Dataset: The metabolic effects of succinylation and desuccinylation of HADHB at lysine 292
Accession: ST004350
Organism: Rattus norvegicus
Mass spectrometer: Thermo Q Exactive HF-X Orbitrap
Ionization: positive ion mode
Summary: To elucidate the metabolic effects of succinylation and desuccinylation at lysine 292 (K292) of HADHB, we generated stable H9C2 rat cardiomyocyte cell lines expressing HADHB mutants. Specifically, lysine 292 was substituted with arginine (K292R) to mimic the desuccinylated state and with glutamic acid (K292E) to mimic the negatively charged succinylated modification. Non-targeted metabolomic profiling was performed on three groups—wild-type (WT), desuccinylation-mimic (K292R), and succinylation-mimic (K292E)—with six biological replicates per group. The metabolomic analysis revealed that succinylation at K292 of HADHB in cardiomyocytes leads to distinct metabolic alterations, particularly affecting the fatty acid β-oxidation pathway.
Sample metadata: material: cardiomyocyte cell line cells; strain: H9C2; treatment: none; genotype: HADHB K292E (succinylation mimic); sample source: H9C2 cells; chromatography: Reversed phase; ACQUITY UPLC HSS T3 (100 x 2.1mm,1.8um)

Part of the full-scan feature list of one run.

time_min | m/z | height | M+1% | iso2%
0.21 | 80.050 | 1.2e7 | - | -
0.29 | 80.050 | 1.0e7 | - | -
0.37 | 83.061 | 7.4e7 | - | -
0.46 | 80.050 | 1.1e7 | - | -
0.53 | 83.061 | 7.8e7 | - | -
0.58 | 94.046 | 1.4e7 | - | -
0.60 | 155.974 | 5.5e7 | 4 | -
0.60 | 89.108 | 3.2e7 | 5 | -
0.60 | 98.513 | 1.9e7 | - | -
0.60 | 173.985 | 1.6e7 | - | -
0.60 | 132.077 | 1.3e7 | - | -
0.60 | 198.004 | 1.3e7 | - | -
0.60 | 89.507 | 1.3e7 | - | -
0.60 | 229.099 | 1.1e7 | 23 | -
0.60 | 165.051 | 1.0e7 | 17 | 16
0.62 | 129.139 | 7.2e7 | 8 | -
0.62 | 112.113 | 5.7e7 | 9 | -
0.62 | 278.954 | 1.0e7 | - | -
0.63 | 217.048 | 1.2e7 | - | -
0.65 | 168.147 | 2.5e7 | 8 | -
0.65 | 638.515 | 1.0e7 | - | -
0.66 | 268.998 | 1.4e9 | 7 | 1
0.66 | 104.993 | 9.0e8 | 2 | 1
0.66 | 186.995 | 8.6e8 | 4 | 1
0.66 | 433.003 | 4.8e8 | 11 | 2
0.66 | 351.001 | 4.8e8 | 8 | 2
0.66 | 515.008 | 4.4e8 | 13 | 3
0.66 | 597.014 | 2.3e8 | 16 | 5
0.66 | 679.012 | 1.9e8 | 19 | 4
0.66 | 761.019 | 1.4e8 | 19 | 4
0.66 | 843.018 | 1.1e8 | 21 | -
0.66 | 284.971 | 5.5e7 | 7 | 8
0.66 | 925.017 | 5.1e7 | 26 | -
0.66 | 638.013 | 3.5e7 | 16 | -
0.66 | 720.015 | 3.4e7 | - | -
0.66 | 366.976 | 2.7e7 | - | -
0.66 | 448.978 | 2.7e7 | - | -
0.66 | 802.024 | 2.5e7 | - | -
0.66 | 530.981 | 2.2e7 | 16 | -
0.66 | 556.011 | 1.7e7 | - | -
0.66 | 612.987 | 1.6e7 | - | -
0.66 | 679.518 | 1.5e7 | - | -
0.66 | 720.522 | 1.4e7 | - | -
0.66 | 843.517 | 1.1e7 | - | -
0.66 | 694.986 | 1.1e7 | - | -
0.66 | 802.522 | 1.0e7 | - | -
0.67 | 202.970 | 3.0e7 | - | -
0.67 | 147.113 | 2.0e7 | 9 | -
0.67 | 96.042 | 1.8e7 | - | -
0.68 | 146.166 | 3.0e8 | 8 | -
0.68 | 246.933 | 1.3e8 | - | -
0.68 | 306.955 | 2.8e7 | - | -
0.69 | 142.948 | 4.7e8 | - | -
0.69 | 164.930 | 4.6e8 | - | -
0.69 | 180.904 | 2.1e7 | - | -
0.69 | 183.975 | 1.9e7 | - | -
0.69 | 158.922 | 1.4e7 | - | -
0.71 | 222.889 | 6.8e7 | - | -
0.71 | 280.847 | 6.4e7 | - | -
0.71 | 244.954 | 5.3e7 | - | -
0.71 | 282.845 | 3.6e7 | - | -
0.71 | 200.906 | 2.0e7 | - | -
0.71 | 224.885 | 2.0e7 | - | -
0.71 | 282.909 | 1.8e7 | - | -
0.71 | 302.912 | 1.4e7 | - | -
0.71 | 302.829 | 1.2e7 | - | -
0.72 | 258.864 | 3.6e7 | - | -
0.72 | 340.802 | 3.2e7 | - | -
0.72 | 206.055 | 3.2e7 | - | -
0.72 | 260.863 | 2.4e7 | - | -
0.72 | 456.717 | 2.1e7 | - | -
0.72 | 514.680 | 2.0e7 | - | -
0.72 | 458.715 | 1.6e7 | - | -
0.72 | 632.596 | 1.5e7 | - | -
0.72 | 516.676 | 1.4e7 | - | -
0.72 | 376.778 | 1.4e7 | - | -
0.72 | 434.740 | 1.2e7 | - | -
0.73 | 690.553 | 1.1e7 | - | -
0.74 | 430.696 | 5.7e7 | - | -
0.74 | 200.859 | 3.7e7 | - | -
0.74 | 550.611 | 2.0e7 | - | -
0.74 | 214.836 | 1.8e7 | - | -
0.74 | 212.840 | 1.7e7 | - | -
0.74 | 260.816 | 1.7e7 | - | -
0.74 | 782.441 | 1.5e7 | - | -
0.74 | 564.584 | 1.3e7 | - | -
0.74 | 666.526 | 1.3e7 | - | -
0.74 | 780.448 | 1.2e7 | - | -
0.74 | 386.714 | 1.1e7 | - | -
0.74 | 552.607 | 1.1e7 | - | -
0.74 | 436.688 | 1.0e7 | - | -
0.76 | 80.948 | 4.3e8 | - | -
0.76 | 82.945 | 1.7e8 | - | -
0.76 | 256.820 | 1.6e8 | - | -
0.76 | 254.823 | 1.3e8 | - | -
0.76 | 138.907 | 1.2e8 | - | -
0.76 | 196.865 | 1.2e8 | - | -
0.76 | 198.863 | 1.1e8 | - | -
0.76 | 314.780 | 1.0e8 | - | -
0.76 | 140.904 | 8.1e7 | - | -
